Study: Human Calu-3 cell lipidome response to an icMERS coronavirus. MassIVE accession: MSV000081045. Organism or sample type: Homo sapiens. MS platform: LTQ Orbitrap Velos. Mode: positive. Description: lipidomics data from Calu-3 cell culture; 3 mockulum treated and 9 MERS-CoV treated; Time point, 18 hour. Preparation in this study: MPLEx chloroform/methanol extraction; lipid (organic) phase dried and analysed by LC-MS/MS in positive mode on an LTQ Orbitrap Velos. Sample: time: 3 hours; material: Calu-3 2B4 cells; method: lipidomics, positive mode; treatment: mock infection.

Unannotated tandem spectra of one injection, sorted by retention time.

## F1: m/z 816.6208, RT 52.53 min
184.0712: 20
605.7097: 33
617.7712: 8
629.7365: 13
630.7269: 16
631.7028: 100
718.7431: 4
757.5867: 12
758.7111: 21
798.8187: 3
799.8453: 3

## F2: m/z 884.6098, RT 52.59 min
262.1026: 21
284.1725: 28
476.3505: 25
477.5228: 35
482.4893: 21
498.6598: 18
505.5580: 28
506.5444: 19
591.8126: 23
603.7252: 19
606.1902: 33
609.6473: 18
628.1617: 33
629.7078: 56
630.4332: 90
639.3985: 25
661.4891: 21
685.7219: 21
732.8454: 35
735.7570: 18
743.7562: 26
797.7147: 34
824.4625: 58
826.9956: 27
849.8871: 22
865.9763: 27
866.9758: 100
876.1647: 38

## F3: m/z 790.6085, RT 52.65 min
184.0167: 56
524.4381: 6
591.6246: 30
603.6059: 3
604.6851: 5
605.6716: 56
649.6594: 14
692.6392: 7
730.6306: 3
731.7023: 3
732.6675: 100

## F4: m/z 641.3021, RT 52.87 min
249.2858: 7
267.2388: 88
340.0238: 39
622.6990: 4
623.7250: 20
624.3350: 100

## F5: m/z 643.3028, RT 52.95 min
95.0851: 99
97.1011: 48
104.9881: 35
107.0856: 60
109.1004: 100
111.1181: 49
123.1174: 69
185.0118: 37
191.1790: 62
232.2174: 38
267.2671: 51
341.0094: 62
342.0001: 82
430.4479: 38
448.8282: 38

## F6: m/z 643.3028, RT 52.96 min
155.0130: 2
191.1804: 6
267.2768: 47
269.2823: 22
285.3312: 8
317.3644: 3
340.0945: 11
342.1905: 23
345.4280: 2
359.4088: 11
477.5239: 3
569.8163: 3
587.7055: 2
624.1353: 3
625.3939: 14
626.3930: 100

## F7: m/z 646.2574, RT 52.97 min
93.0697: 9
95.0851: 14
107.0862: 7
109.1017: 12
122.1039: 8
123.1164: 9
126.9066: 6
135.9024: 6
175.0646: 6
178.0345: 6
243.9275: 5
466.5611: 5
543.5693: 7
646.2570: 100

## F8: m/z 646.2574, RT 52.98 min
163.1203: 15
192.1698: 26
263.1603: 20
268.2741: 50
270.2927: 13
281.2656: 12
283.3234: 13
286.2838: 29
319.2726: 21
324.3541: 16
342.3445: 31
343.4114: 29
359.3699: 42
360.3206: 30
361.3867: 43
364.3788: 38
448.3246: 15
571.7757: 13
585.6359: 14
586.4873: 28
602.3959: 15
603.8007: 15
609.7129: 13
610.5585: 19
611.9416: 29
627.6557: 34
628.6304: 100
629.4518: 42

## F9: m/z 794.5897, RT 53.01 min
184.0003: 100
184.9775: 8
185.9701: 3
387.4097: 3
403.4035: 3
605.7381: 3
606.6895: 9
607.6782: 35
608.6893: 19
609.6732: 62
611.5423: 4
614.7567: 7
632.7311: 5
634.2545: 3
652.6881: 3
653.7390: 25
671.5620: 4
696.8217: 2
734.5190: 6
735.5863: 15
736.5121: 3
741.7025: 2
748.7804: 2
751.5367: 7
759.6766: 2
776.6668: 4

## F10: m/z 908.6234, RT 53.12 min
217.2407: 36
277.3460: 24
283.0727: 86
287.0068: 63
381.1977: 25
429.1273: 81
431.1715: 47
478.4594: 44
526.3396: 34
577.5144: 22
594.0077: 23
597.5279: 31
627.5478: 39
631.6684: 27
635.3712: 22
649.6097: 49
652.4828: 25
654.5934: 22
721.7305: 29
766.3316: 22
777.3611: 28
826.9158: 23
836.7015: 26
838.6612: 27
848.5397: 61
849.7112: 54
872.7409: 47
890.8126: 100

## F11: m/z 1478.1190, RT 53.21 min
720.6420: 95
721.6404: 63
734.6758: 13
735.6764: 12
758.6439: 100
759.6512: 76
772.6840: 15
773.7178: 9
903.7089: 6
904.7715: 4
941.7670: 4
942.7091: 6
1420.2728: 7

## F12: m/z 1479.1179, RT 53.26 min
720.6132: 41
721.6274: 82
722.6691: 67
723.7594: 21
734.6901: 3
735.7653: 9
736.6970: 8
737.6849: 3
758.6840: 41
759.7009: 100
760.6743: 89
761.6940: 28
773.0226: 7
773.7830: 9
774.6225: 9
775.4917: 3
904.8250: 5
905.8947: 5
906.7241: 5
942.7808: 5
943.8295: 4
1421.3297: 5
1422.1609: 6

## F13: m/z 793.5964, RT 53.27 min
183.9877: 100
184.9889: 7
606.6346: 14
607.6791: 13
608.6703: 41
650.6668: 8
651.6551: 8
652.6036: 43

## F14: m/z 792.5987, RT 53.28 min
184.0732: 100
607.5573: 10
651.5259: 11
792.5895: 2

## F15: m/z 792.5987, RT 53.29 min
183.9906: 60
605.6652: 12
606.6649: 26
607.6340: 91
649.6194: 10
650.6382: 62
651.5977: 100

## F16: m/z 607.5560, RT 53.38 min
135.0243: 9
137.0536: 11
149.0991: 9
150.0990: 6
151.1452: 12
163.1849: 7
165.1627: 8
247.2169: 27
248.2454: 27
250.3123: 11
265.2074: 97
266.2254: 100
267.2271: 60
268.2436: 40
269.2672: 9
321.2805: 23
322.3004: 46
323.3078: 17
324.3012: 7
326.3791: 7
341.3335: 22
342.3307: 42
343.3488: 25
532.6539: 29
533.6075: 15
550.7139: 7
551.5431: 5
589.5460: 10

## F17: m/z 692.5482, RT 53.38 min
184.0731: 100
185.0767: 19
186.0774: 5
692.5531: 8

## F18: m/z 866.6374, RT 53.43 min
317.1874: 2
606.6966: 3
654.8615: 4
655.7251: 3
656.6699: 19
668.8015: 5
681.7208: 4
682.6967: 45
684.7308: 2
699.5578: 2
725.3751: 3
749.6608: 3
796.6464: 4
807.6519: 8
808.8472: 21
809.6378: 100
832.6655: 4
849.0460: 2
849.8131: 18

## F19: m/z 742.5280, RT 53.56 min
91.0538: 2
95.0851: 5
109.1009: 2
119.0854: 2
124.9997: 3
146.9816: 13
184.0731: 100
203.1794: 3
313.2734: 11
314.2769: 14
315.2798: 8
537.4872: 7
559.4689: 8
599.5033: 2
600.5068: 3
601.5097: 26
683.4615: 2

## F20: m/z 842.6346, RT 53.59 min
184.0055: 34
643.6125: 2
655.6660: 9
656.6284: 14
657.6600: 100
782.5453: 2
783.5676: 8
784.6514: 23

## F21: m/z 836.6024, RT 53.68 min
183.9496: 100
184.9700: 23
185.9602: 7
651.5748: 57
749.5494: 5
754.6495: 4

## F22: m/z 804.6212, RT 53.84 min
95.0852: 2
97.1009: 2
102.0547: 6
146.9817: 6
184.0732: 41
265.2526: 5
267.2681: 3
339.2901: 3
341.3047: 3
599.5005: 3
605.5501: 100
621.4849: 22
649.5189: 3
745.4777: 7

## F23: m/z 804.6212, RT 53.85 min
605.6650: 100
621.5883: 2
649.6598: 3
745.6329: 11
746.6754: 17

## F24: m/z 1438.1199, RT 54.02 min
692.6460: 100
693.6604: 30
706.6700: 11
707.6718: 3
746.6531: 70
747.6604: 23
760.6967: 13
761.6875: 4
875.6964: 3
929.6842: 8
930.7042: 3
1379.1538: 4
1380.2394: 3

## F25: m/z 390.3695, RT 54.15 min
114.0499: 1
163.8147: 1
219.7622: 1
292.2995: 27
390.3704: 100

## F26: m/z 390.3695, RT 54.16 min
108.9931: 4
111.0703: 4
121.0826: 4
166.1835: 6
167.0719: 3
207.2468: 5
227.2368: 2
261.2809: 3
263.1818: 2
280.2279: 10
292.3546: 100
293.2907: 4
294.2429: 3
306.1246: 6
330.3716: 11
334.4093: 3
336.3148: 8
347.3315: 3
348.2922: 8
372.2443: 37
373.1179: 31
373.8170: 2

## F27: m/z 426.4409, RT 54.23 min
93.0991: 71
164.1109: 75
170.7921: 100
195.8977: 85

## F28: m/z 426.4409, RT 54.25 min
102.0587: 3
185.1803: 4
234.1985: 2
255.2930: 2
268.2906: 3
323.7962: 3
351.1352: 4
361.4096: 3
384.3251: 7
390.4466: 3
391.3859: 6
397.2166: 3
408.4634: 100

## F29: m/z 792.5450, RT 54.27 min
184.0239: 15
606.6859: 4
607.6834: 14
651.6381: 100

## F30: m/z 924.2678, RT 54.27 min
96.9378: 5
116.8722: 5
133.8457: 6
149.0457: 10
223.0625: 10
225.0441: 10
266.9978: 18
281.0511: 29
283.0186: 27
285.0095: 22
286.9890: 10
299.0617: 15
339.9575: 6
341.0170: 44
350.3050: 6
355.0697: 100
359.0289: 26
429.0866: 10
493.6958: 5
630.2476: 6
734.9808: 6
905.7231: 6

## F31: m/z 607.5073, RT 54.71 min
135.0121: 3
149.0901: 3
159.0344: 2
171.1164: 2
175.1094: 2
197.1790: 2
211.1372: 2
225.0976: 3
239.1535: 3
247.2479: 2
261.3265: 5
265.2018: 5
266.2778: 4
267.2062: 5
277.3100: 6
279.2541: 100
281.2148: 3
291.2228: 3
293.3036: 2
309.2424: 8
495.3231: 2
551.4475: 10
589.6201: 16

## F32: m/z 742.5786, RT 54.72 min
184.0010: 31
601.6079: 100
681.6202: 2
682.5789: 17
683.5503: 8

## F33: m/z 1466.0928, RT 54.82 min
692.6532: 5
706.8187: 4
718.6234: 42
719.6396: 72
720.5886: 50
721.5927: 5
730.9716: 4
731.6645: 17
732.6519: 96
733.7333: 9
734.6329: 100
735.6306: 38
745.8474: 5
746.6492: 41
747.6531: 32
748.6085: 49
760.6896: 5
761.6183: 9
762.7140: 6
772.7814: 5
901.6852: 4
904.6847: 4
915.8983: 6
917.6692: 38
918.6986: 37
930.7473: 7
931.7490: 5
1407.0807: 14

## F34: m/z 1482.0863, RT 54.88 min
716.6616: 72
720.7117: 3
730.7224: 10
734.6277: 64
735.6272: 86
736.6835: 41
737.6907: 5
740.6618: 10
745.0693: 4
745.9667: 15
746.6398: 73
747.6655: 100
748.6537: 67
749.6566: 19
750.7153: 12
760.0583: 4
760.8726: 16
761.8087: 15
762.6937: 15
764.6671: 11
766.6259: 97
780.6707: 9
792.7196: 5
899.7864: 11
918.6711: 5
919.7908: 6
949.6171: 4
1423.2563: 18

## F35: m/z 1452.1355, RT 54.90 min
716.7521: 4
717.8829: 8
718.7125: 100
719.6765: 3
732.7667: 11
734.6594: 71
735.6691: 5
748.6781: 13
901.6550: 4
917.6810: 9
1393.1506: 5

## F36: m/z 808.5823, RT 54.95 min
184.0380: 100
184.8669: 2
624.6176: 8
625.6047: 3
628.7116: 10
646.7286: 5
653.7171: 2
747.6450: 5
748.6259: 43
749.5947: 15

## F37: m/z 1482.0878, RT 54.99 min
692.7151: 6
716.6769: 25
717.8318: 5
718.6827: 100
730.7735: 7
732.7482: 12
736.6208: 5
740.6859: 2
742.6419: 71
747.6790: 4
748.6167: 4
756.6996: 5
761.7111: 2
765.9302: 5
766.6732: 74
767.8516: 5
768.7256: 52
780.7145: 12
782.7413: 5
792.7433: 7
806.7756: 3
890.4941: 3
899.6514: 5
901.6903: 3
925.8746: 3
949.7819: 10
951.9253: 4
1425.2029: 13

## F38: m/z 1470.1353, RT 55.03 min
98.9837: 4
124.9996: 13
184.0732: 100
185.0767: 13

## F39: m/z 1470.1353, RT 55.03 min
734.6537: 79
735.6679: 100
736.6874: 37
748.7095: 12
749.6800: 14
750.6832: 6
917.6488: 4
918.6868: 5
919.7252: 4
1410.0952: 2
1411.2091: 4

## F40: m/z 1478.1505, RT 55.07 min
716.6211: 4
717.7463: 5
718.6501: 100
732.6659: 9
734.6453: 20
735.6496: 5
742.6527: 6
743.7148: 7
744.6686: 32
748.6556: 4
758.6786: 3
760.6293: 67
761.6974: 4
774.6423: 11
901.7483: 3
943.7966: 8
1419.1489: 6

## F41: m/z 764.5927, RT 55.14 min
124.9996: 9
127.0039: 2
184.0732: 100
185.0767: 41
186.0775: 40
187.0809: 8

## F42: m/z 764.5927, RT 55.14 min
184.0268: 100
185.0238: 49
186.0289: 46
187.0467: 9
705.6838: 13

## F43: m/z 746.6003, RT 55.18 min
184.0347: 100
185.0115: 18
185.9917: 5
605.6426: 3
703.5415: 22

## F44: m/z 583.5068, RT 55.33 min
130.9528: 3
135.0191: 5
149.0650: 4
157.1185: 3
171.0823: 3
183.1116: 3
185.1402: 3
187.1377: 3
201.1855: 5
203.1171: 10
259.2709: 3
261.3141: 5
267.2311: 5
269.2019: 20
271.2050: 5
277.2324: 7
279.2223: 100
279.8292: 3
285.1949: 15
287.2124: 7
297.3117: 3
303.1979: 3
425.5135: 5
481.5756: 3
491.5184: 14
509.4998: 8
547.5407: 5
565.5536: 32

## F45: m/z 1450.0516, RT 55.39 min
361.3454: 16
362.3736: 4
364.3036: 43
365.3169: 26
485.4877: 5
553.9928: 3
582.8241: 2
583.5539: 7
584.6464: 12
585.6880: 6
689.7932: 2
690.7317: 8
706.7014: 4
707.5284: 3
723.3347: 3
724.5859: 74
725.5685: 100
726.6167: 32
758.6650: 2
760.6986: 15
888.7635: 2
925.8427: 2
946.8108: 9
947.8574: 21
948.8663: 13

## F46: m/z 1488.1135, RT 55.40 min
545.5677: 5
669.7802: 17
718.6547: 13
720.7719: 4
723.2617: 7
724.0918: 6
728.8640: 11
744.8225: 100
745.8345: 28
746.7070: 29
761.0116: 4
770.2044: 15
782.6933: 13
884.9359: 11
910.8561: 7
929.9092: 10

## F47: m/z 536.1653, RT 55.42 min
147.0657: 13
149.0448: 35
167.0555: 4
221.0844: 13
223.0637: 10
239.0951: 4
281.0511: 100
297.0825: 3
299.0617: 63
326.9659: 8
341.0177: 16
344.9765: 9
359.0286: 10
415.0369: 65
503.1076: 12

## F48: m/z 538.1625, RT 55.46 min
281.0174: 11
282.0546: 6
283.0412: 13
299.0392: 2
301.0217: 4
504.2107: 3
505.1447: 47
521.1296: 100

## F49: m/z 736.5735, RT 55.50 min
184.0732: 100
185.0768: 23
186.0771: 10

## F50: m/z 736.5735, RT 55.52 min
183.9703: 100
184.9600: 28
185.9833: 10

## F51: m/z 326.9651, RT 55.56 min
81.0503: 2
113.0520: 7
132.9897: 5
177.2296: 7
193.1795: 3
205.2404: 7
207.1623: 14
209.1385: 3
229.2043: 2
249.3006: 11
251.0467: 100
254.8985: 6
284.0057: 6
299.3138: 9
308.2287: 9
